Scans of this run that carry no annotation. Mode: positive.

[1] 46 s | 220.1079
95.0597,"227"|149.0937,"122"|156.0646,"146"|159.0844,"171"|161.0446,"244"|173.1233,"187"|175.0820,"479"|176.1182,"999"|
177.1238,"187"|185.0802,"227"|189.0706,"260"|199.0458,"97"|201.1162,"179"|217.9448,"341"|220.1089,"772"

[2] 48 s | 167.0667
84.9591,"207"|105.0216,"184"|120.0857,"169"|124.9771,"269"|131.9648,"223"|133.0514,"154"|147.9894,"177"|167.0685,"999"

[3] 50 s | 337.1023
93.0739,"968"|147.0776,"749"|160.1010,"874"|161.0347,"999"|165.0191,"531"|212.0148,"593"|231.0638,"874"|232.0972,"749"|
251.8763,"874"|254.8815,"937"|275.0342,"719"|290.0258,"749"|300.9731,"437"|303.2022,"843"|312.1198,"406"|318.1722,"843"|
320.8990,"687"|321.9702,"468"|327.0932,"437"|335.1524,"406"

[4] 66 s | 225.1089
113.0639,"143"|123.1161,"240"|125.0973,"315"|141.9876,"218"|167.0531,"180"|167.0640,"128"|167.0674,"173"|179.0638,"150"|
179.9550,"263"|184.9702,"240"|193.0758,"188"|213.0975,"150"|225.1098,"999"

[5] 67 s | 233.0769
120.0790,"102"|127.0403,"153"|141.0494,"153"|166.0283,"76"|169.0209,"122"|173.0054,"133"|180.1046,"82"|199.0935,"153"|
205.0780,"138"|217.1457,"112"|225.0637,"76"|233.0784,"999"

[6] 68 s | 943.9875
562.7342,"113"|582.1833,"173"|590.9565,"165"|683.8173,"45"|691.6406,"150"|769.7770,"180"|784.7396,"120"|832.3920,"240"|
918.5960,"120"|928.4789,"83"|929.3711,"113"|943.9918,"999"

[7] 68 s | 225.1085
95.0883,"134"|123.0828,"158"|125.0971,"158"|130.0635,"124"|143.1335,"109"|147.0796,"114"|147.1134,"69"|158.9612,"129"|
159.9696,"109"|167.9583,"119"|174.9937,"104"|177.9806,"119"|180.9982,"59"|182.9916,"163"|183.0970,"148"|189.1251,"129"|
203.0013,"129"|204.0297,"30"|209.1590,"99"|225.1097,"999"

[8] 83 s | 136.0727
136.0373,"225"|136.0735,"999"|136.1077,"165"|136.1750,"45"

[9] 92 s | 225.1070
107.0911,"148"|113.9637,"156"|202.0015,"243"|206.9794,"148"|207.9833,"165"|225.1046,"999"

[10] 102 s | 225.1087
107.0845,"292"|113.9612,"195"|159.9720,"424"|184.1355,"203"|185.0826,"150"|185.9315,"327"|189.0729,"159"|189.1606,"177"|
191.0029,"274"|208.9890,"256"|225.1101,"999"

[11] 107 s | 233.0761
114.0913,"101"|116.0845,"110"|163.0780,"211"|197.0142,"137"|198.9308,"229"|209.8542,"55"|222.9151,"165"|233.0786,"999"

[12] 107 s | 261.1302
105.0849,"76"|137.0668,"100"|147.0800,"60"|173.0842,"71"|187.1125,"73"|200.0897,"81"|233.0387,"60"|243.0299,"52"|
244.0493,"57"|244.9742,"52"|245.0708,"68"|261.1314,"999"

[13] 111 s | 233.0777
159.0820,"147"|173.0631,"191"|181.0869,"132"|188.1352,"176"|188.9720,"132"|195.9115,"157"|205.0753,"176"|208.9261,"157"|
217.1077,"83"|220.0786,"147"|227.9652,"103"|233.0786,"999"

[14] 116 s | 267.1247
110.0707,"764"|139.0815,"705"|163.1059,"999"|165.0445,"793"|181.1137,"676"|182.0341,"235"|193.9319,"176"|199.0936,"734"|
205.0753,"617"|205.1038,"793"|209.1104,"588"|214.9155,"529"|227.0850,"617"|227.1180,"910"|252.1354,"352"|265.1471,"646"

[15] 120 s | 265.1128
85.0637,"119"|136.0823,"104"|150.0534,"229"|159.0594,"114"|159.0946,"134"|172.0586,"199"|187.0307,"50"|191.0832,"144"|
205.0868,"109"|205.1182,"99"|209.1306,"114"|219.1490,"89"|229.0490,"119"|231.0650,"119"|247.1546,"114"|249.1404,"80"|
249.2661,"109"|255.0499,"104"|257.0703,"94"|265.1142,"999"

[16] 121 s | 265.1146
113.0596,"248"|115.9921,"196"|163.0269,"179"|191.0527,"350"|205.0894,"248"|206.0831,"162"|207.0677,"171"|224.0938,"188"|
225.8860,"128"|245.0549,"171"|246.0816,"273"|248.0474,"171"|259.3099,"102"|265.1128,"999"

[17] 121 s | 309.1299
109.0659,"261"|109.1033,"261"|122.9835,"52"|129.0956,"287"|139.0368,"226"|143.1074,"348"|179.0717,"252"|193.1919,"182"|
210.8966,"209"|213.0073,"252"|223.1021,"139"|238.1214,"174"|248.0317,"252"|251.0296,"217"|251.1275,"243"|252.8852,"269"|
255.1737,"278"|257.0636,"96"|262.8237,"52"|264.0940,"287"|279.9268,"278"|291.1082,"209"|291.1320,"122"|309.1330,"999"

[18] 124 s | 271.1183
153.0688,"106"|173.1364,"143"|174.0600,"92"|181.0225,"92"|181.0520,"106"|198.0664,"116"|211.1067,"134"|212.0696,"102"|
213.9385,"97"|218.0859,"116"|219.1282,"176"|222.1158,"120"|225.9520,"139"|227.0250,"153"|228.1002,"106"|234.9546,"83"|
235.1317,"125"|245.0207,"120"|247.0323,"46"|248.0004,"65"|252.0841,"111"|255.0561,"88"|261.9915,"51"|263.2824,"139"|
264.0715,"83"|271.1195,"999"

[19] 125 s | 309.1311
97.0639,"173"|105.0359,"143"|150.1266,"97"|156.0771,"168"|179.9604,"127"|197.1259,"117"|199.1302,"153"|200.0699,"143"|
223.1381,"122"|228.1306,"153"|243.0733,"122"|252.1102,"133"|262.0400,"97"|263.0597,"61"|264.9040,"127"|269.1377,"87"|
270.2922,"92"|275.1926,"133"|279.0814,"158"|280.9242,"71"|291.0405,"148"|291.1663,"148"|296.1761,"148"|307.1482,"82"|
307.1925,"76"|307.2623,"117"|309.1316,"999"

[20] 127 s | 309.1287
111.0780,"257"|129.1048,"122"|143.9832,"108"|157.8836,"47"|187.0660,"142"|195.0261,"223"|221.0605,"196"|224.0999,"149"|
229.0007,"209"|231.1151,"149"|238.9090,"108"|243.1167,"88"|245.9194,"257"|249.1214,"155"|265.8935,"203"|277.1717,"230"|
278.1539,"122"|289.0327,"203"|293.1473,"250"|307.1366,"108"|307.1750,"108"|309.1308,"999"

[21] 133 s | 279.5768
94.0717,"145"|98.9738,"153"|99.0398,"110"|113.0238,"158"|115.0334,"123"|116.9853,"123"|124.9927,"114"|133.0882,"101"|
149.0233,"210"|158.9965,"149"|162.0902,"162"|169.0470,"101"|176.9888,"118"|181.0870,"105"|186.9762,"101"|193.0178,"131"|
195.0651,"114"|198.0918,"210"|201.1135,"101"|201.9985,"118"|207.0639,"105"|211.0386,"140"|215.0441,"131"|217.0961,"140"|
217.1929,"110"|221.0754,"127"|235.0433,"101"|238.2047,"127"|244.0648,"140"|256.9841,"105"|259.0636,"131"|262.0110,"105"|
268.0719,"999"|268.1226,"118"|270.9999,"131"|277.0740,"456"

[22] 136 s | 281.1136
113.0597,"198"|119.0816,"175"|121.0434,"214"|132.1020,"191"|153.0171,"229"|165.0905,"198"|180.0351,"404"|185.0797,"175"|
185.1506,"313"|191.0665,"229"|197.9963,"183"|203.0298,"168"|213.0074,"191"|222.0890,"183"|223.0919,"175"|224.0461,"252"|
232.0545,"168"|233.0445,"244"|234.0549,"191"|241.0128,"244"|244.0552,"275"|245.0821,"168"|245.2171,"153"|245.9005,"183"|
254.0425,"168"|259.0598,"465"|260.0321,"168"|262.9206,"175"|263.1061,"999"|264.1073,"336"|265.1429,"168"|266.0784,"175"|
268.0115,"175"|268.0694,"343"|277.0769,"259"|279.1577,"183"

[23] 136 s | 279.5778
87.0477,"196"|115.0439,"179"|138.9663,"162"|159.0718,"202"|165.0290,"196"|166.8581,"185"|168.0229,"185"|173.0105,"202"|
178.0392,"208"|182.0635,"162"|182.9944,"196"|185.0790,"999"|192.9788,"191"|197.0767,"185"|201.0059,"185"|201.0398,"202"|
202.0463,"191"|212.0666,"329"|219.0338,"202"|223.0444,"208"|232.0536,"196"|239.2259,"167"|251.0769,"167"|259.0669,"323"|
259.1563,"196"|260.0728,"387"|263.0983,"196"|263.1307,"214"|263.9807,"191"|264.0778,"173"|264.9912,"167"|268.0693,"347"|
269.0350,"173"|270.0660,"185"|277.0756,"549"|278.0767,"179"

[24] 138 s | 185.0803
86.0342,"266"|95.0631,"180"|95.0864,"230"|110.0706,"144"|111.0485,"216"|125.0726,"216"|125.0971,"144"|152.0503,"172"|
153.0532,"323"|154.0628,"208"|170.0606,"280"|185.0841,"999"

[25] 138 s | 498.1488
115.0373,"145"|140.0671,"164"|150.0751,"150"|153.0532,"212"|185.0059,"150"|185.0791,"830"|186.0853,"270"|199.0230,"150"|
209.0803,"241"|225.0516,"159"|229.0486,"159"|232.0603,"150"|235.0984,"164"|251.1234,"304"|259.0654,"164"|267.1252,"174"|
268.1208,"169"|278.1368,"164"|281.0973,"251"|281.1291,"280"|285.0778,"212"|289.0830,"188"|299.1097,"236"|315.0920,"154"|
317.0895,"174"|317.1205,"150"|318.1363,"150"|347.1361,"159"|351.0678,"164"|351.1014,"183"|367.0747,"150"|393.0242,"159"|
403.1282,"159"|411.1284,"179"|455.2230,"154"|498.1492,"999"

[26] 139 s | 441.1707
144.0068,"136"|153.0933,"165"|162.1228,"112"|165.0570,"112"|167.1205,"219"|170.1150,"165"|189.0922,"165"|213.0587,"296"|
215.1400,"160"|221.1223,"189"|224.0697,"213"|237.1112,"130"|241.1423,"154"|241.1732,"195"|247.1071,"154"|251.1272,"154"|
253.0053,"177"|259.0821,"207"|267.1316,"136"|274.0403,"124"|282.0228,"183"|293.1399,"136"|302.0547,"142"|308.0371,"207"|
334.9292,"195"|335.7242,"201"|345.1008,"112"|358.0047,"189"|379.2033,"130"|381.1643,"118"|402.9842,"171"|409.1924,"142"|
425.2429,"148"|432.2198,"130"|439.2284,"130"|441.1743,"999"

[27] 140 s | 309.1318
107.0516,"271"|110.9624,"40"|113.0722,"245"|149.0959,"119"|163.0369,"192"|165.0673,"139"|182.0714,"86"|185.0853,"218"|
193.9898,"172"|195.0897,"192"|205.0921,"132"|209.1014,"159"|210.1076,"126"|225.0426,"172"|234.0790,"99"|236.9763,"185"|
237.0622,"192"|239.1364,"132"|241.1361,"126"|241.9780,"93"|249.1084,"152"|249.1555,"165"|251.1335,"159"|253.0813,"99"|
254.0739,"73"|275.0830,"172"|284.9231,"159"|289.0796,"73"|290.2048,"205"|290.9584,"146"|291.0433,"152"|291.8933,"106"|
293.0888,"132"|294.2013,"205"|307.1291,"93"|309.1347,"999"

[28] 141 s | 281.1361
90.0574,"347"|105.0870,"248"|113.0640,"248"|113.1339,"173"|121.0654,"182"|123.0323,"140"|127.1460,"231"|130.0502,"231"|
136.0731,"239"|151.0798,"165"|161.0296,"215"|169.0548,"272"|174.1390,"50"|201.1277,"231"|202.0750,"107"|203.0585,"198"|
207.1196,"198"|218.9015,"50"|219.0282,"223"|230.0508,"206"|230.0931,"256"|239.0077,"173"|257.0736,"173"|263.0857,"173"|
265.1494,"231"|271.0754,"322"|281.1379,"999"

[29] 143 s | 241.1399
86.0955,"155"|95.0517,"82"|124.0927,"51"|132.1038,"137"|143.1029,"45"|152.1809,"93"|163.0679,"100"|177.0911,"82"|
181.0764,"55"|191.0008,"62"|196.1766,"55"|197.1267,"137"|207.1197,"86"|208.1126,"69"|221.0578,"51"|225.1296,"72"|
241.1399,"999"

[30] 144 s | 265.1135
144.1098,"156"|147.0436,"298"|194.9064,"337"|200.0867,"272"|211.0298,"350"|218.0859,"221"|222.1484,"324"|223.0487,"246"|
244.0553,"234"|249.1118,"195"|255.7722,"78"|265.1101,"999"

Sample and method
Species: Homo sapiens
Mass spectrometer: maXis
Study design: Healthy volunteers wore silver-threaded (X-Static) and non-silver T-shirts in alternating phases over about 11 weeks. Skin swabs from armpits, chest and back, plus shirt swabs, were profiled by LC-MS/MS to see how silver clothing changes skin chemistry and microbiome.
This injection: method: reverse phase C18, positive ESI, Maxis Impact II; time: Week 5; clinical group: healthy; material: skin swab, chest
Data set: Lululemon clothes study
Repository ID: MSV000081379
